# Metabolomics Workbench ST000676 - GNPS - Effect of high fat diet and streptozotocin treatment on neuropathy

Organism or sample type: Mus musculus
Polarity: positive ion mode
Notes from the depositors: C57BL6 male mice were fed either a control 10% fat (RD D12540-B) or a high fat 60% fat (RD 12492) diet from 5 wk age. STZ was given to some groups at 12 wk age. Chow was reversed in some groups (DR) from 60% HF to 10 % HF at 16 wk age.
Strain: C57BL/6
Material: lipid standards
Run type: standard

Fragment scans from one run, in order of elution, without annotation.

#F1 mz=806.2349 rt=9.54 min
Strong (over 10%)	223.067, 281.052, 355.071, 356.071, 357.070, 371.101, 372.106, 373.096, 431.091, 446.129, 447.106, 500.688, 501.694, 502.693, 612.889, 613.871, 613.904, 721.457, 721.484, 743.439, 743.466, 806.226
Weak (up to 10%)	267.002, 282.048, 429.078, 429.100, 445.104, 445.130

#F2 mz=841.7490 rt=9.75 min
Strong (over 10%)	355.072, 764.491, 776.548, 781.484, 794.553, 841.742
Weak (up to 10%)	371.093, 371.113, 737.420, 737.443, 764.516, 764.537, 776.587

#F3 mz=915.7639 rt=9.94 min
Strong (over 10%)	281.051, 341.019, 355.072, 371.102, 429.086, 445.123, 915.768
Weak (up to 10%)	147.068, 207.032, 221.082, 223.064, 267.002, 282.049, 295.098, 297.075, 297.089, 342.016, 356.072, 372.102, 373.107, 430.086, 446.120, 446.142, 503.111, 504.091, 504.110, 519.149, 520.147

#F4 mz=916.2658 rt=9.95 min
Strong (over 10%)	281.051, 341.021, 355.070, 356.073, 371.100, 372.101, 429.091, 445.121, 916.265
Weak (up to 10%)	207.036, 221.085, 223.063, 267.000, 268.007, 282.049, 283.049, 297.081, 342.021, 343.022, 357.068, 373.098, 430.094, 431.086, 446.119, 447.118, 503.105, 519.143, 520.149

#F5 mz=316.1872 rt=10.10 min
Strong (over 10%)	88.111, 256.964, 257.245, 257.258, 281.246, 299.257, 316.191
Weak (up to 10%)	57.073, 71.050, 71.088, 80.952, 104.982, 123.114, 151.068, 166.984, 243.187, 245.228, 256.267, 299.189, 299.207, 299.299

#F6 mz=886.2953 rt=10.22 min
Strong (over 10%)	581.833, 613.891, 886.298
Weak (up to 10%)	580.829, 582.839, 612.889, 614.900

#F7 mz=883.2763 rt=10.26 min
Strong (over 10%)	578.818, 580.834, 610.869, 883.281
Weak (up to 10%)	577.827, 578.789, 579.815, 579.836, 581.838, 582.842, 611.852, 611.887, 611.922, 612.886, 613.899, 738.459, 823.039

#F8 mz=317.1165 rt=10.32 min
Strong (over 10%)	256.962, 317.115
Weak (up to 10%)	57.075, 98.977, 102.095, 102.128, 155.959, 168.943, 196.915, 210.999, 254.985, 256.883, 256.987, 261.119, 272.966, 282.243, 299.165

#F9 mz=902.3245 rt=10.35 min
Strong (over 10%)	597.862, 613.893, 902.325
Weak (up to 10%)	596.853, 596.870, 598.870, 612.884, 614.895

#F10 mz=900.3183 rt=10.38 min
Strong (over 10%)	595.844, 596.855, 611.875, 612.882, 613.897, 900.311
Weak (up to 10%)	594.837, 596.891, 597.855, 598.859, 614.894

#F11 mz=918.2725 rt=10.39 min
Strong (over 10%)	612.885, 613.891, 614.899
Weak (up to 10%)	611.917, 615.895, 915.415

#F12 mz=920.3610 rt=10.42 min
Strong (over 10%)	613.893, 614.896, 615.898, 920.352
Weak (up to 10%)	612.886, 616.904, 917.402

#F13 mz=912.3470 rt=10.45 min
Strong (over 10%)	607.856, 608.862, 609.866, 610.875, 611.880, 612.886, 613.893
Weak (up to 10%)	606.852

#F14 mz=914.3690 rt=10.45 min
Strong (over 10%)	609.870, 610.876, 611.882, 612.889, 613.895
Weak (up to 10%)	608.863, 614.898, 911.422

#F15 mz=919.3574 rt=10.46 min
Strong (over 10%)	613.894, 614.897, 919.356
Weak (up to 10%)	612.886, 615.902, 916.427

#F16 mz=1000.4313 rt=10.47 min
Strong (over 10%)	918.283, 1000.437
Weak (up to 10%)	100.114, 102.125, 102.133, 614.927, 918.232

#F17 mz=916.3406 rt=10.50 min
Strong (over 10%)	611.880, 612.887, 613.891, 916.341
Weak (up to 10%)	610.873, 614.895

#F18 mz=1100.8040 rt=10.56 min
Strong (over 10%)	281.049, 341.020, 355.073, 371.099, 372.105, 429.087, 445.113
Weak (up to 10%)	281.061, 356.064, 430.091, 445.139, 446.110

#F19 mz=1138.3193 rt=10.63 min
Strong (over 10%)	341.016, 355.066, 371.107, 1138.328
Weak (up to 10%)	221.086, 281.049, 282.040, 297.081, 356.073, 371.094, 372.105, 373.087, 429.078, 429.111, 430.082, 430.102, 445.111, 446.098, 446.119, 447.117

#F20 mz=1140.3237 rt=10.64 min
Strong (over 10%)	371.110, 372.097, 1140.313
Weak (up to 10%)	267.000, 281.052, 282.063, 355.068, 355.089, 356.063, 371.095, 431.086

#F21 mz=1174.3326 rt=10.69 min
Strong (over 10%)	355.068, 371.096, 429.086, 1174.339
Weak (up to 10%)	223.046, 266.997, 281.054, 341.004, 341.027, 429.061, 445.123, 503.106, 519.137

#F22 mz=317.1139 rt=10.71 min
Strong (over 10%)	88.119, 102.125, 128.954, 194.993, 210.989, 256.966, 258.254, 299.261, 300.223
Weak (up to 10%)	80.950, 82.025, 132.136, 248.958, 299.157

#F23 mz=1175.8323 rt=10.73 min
Strong (over 10%)	1175.842
Weak (up to 10%)	147.068, 222.085, 223.058, 281.053, 282.045, 341.014, 355.066, 356.069, 357.059, 357.075, 371.097, 371.112, 371.131, 372.093, 429.085, 429.100, 430.076, 430.094, 445.116, 446.126, 503.106, 897.702, 1096.630, 1098.591, 1115.606, 1115.677, 1115.862

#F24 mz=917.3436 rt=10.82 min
Strong (over 10%)	612.884, 613.890, 917.349
Weak (up to 10%)	611.898, 614.888, 614.904, 899.774

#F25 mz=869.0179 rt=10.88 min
Strong (over 10%)	579.534, 580.537, 581.539
Weak (up to 10%)	253.252, 866.037

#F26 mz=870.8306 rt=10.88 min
Strong (over 10%)	580.536, 581.540, 582.543, 583.546, 870.830
Weak (up to 10%)	579.535

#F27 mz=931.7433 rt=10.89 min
Strong (over 10%)	871.772, 873.777, 931.734
Weak (up to 10%)	579.524, 601.524, 866.594, 872.728, 872.762, 872.784, 872.816, 872.843, 873.822, 928.778

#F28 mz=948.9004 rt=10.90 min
Strong (over 10%)	580.532, 948.905
Weak (up to 10%)	100.112, 579.540, 678.500, 888.733

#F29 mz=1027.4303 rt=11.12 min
Strong (over 10%)	633.934, 634.930, 635.937, 759.992, 760.027, 899.793, 1027.437
Weak (up to 10%)	534.861

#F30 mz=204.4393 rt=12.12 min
Strong (over 10%)	103.953, 123.080, 127.956, 149.022, 169.085, 169.965, 186.993, 187.096
Weak (up to 10%)	62.931, 79.050, 81.069, 85.948, 95.084, 102.970, 103.095, 110.954, 131.956, 141.093, 143.998, 144.059, 145.972, 151.075, 151.113, 162.098, 162.120, 162.966, 169.123

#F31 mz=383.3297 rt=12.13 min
Strong (over 10%)	301.141, 383.330
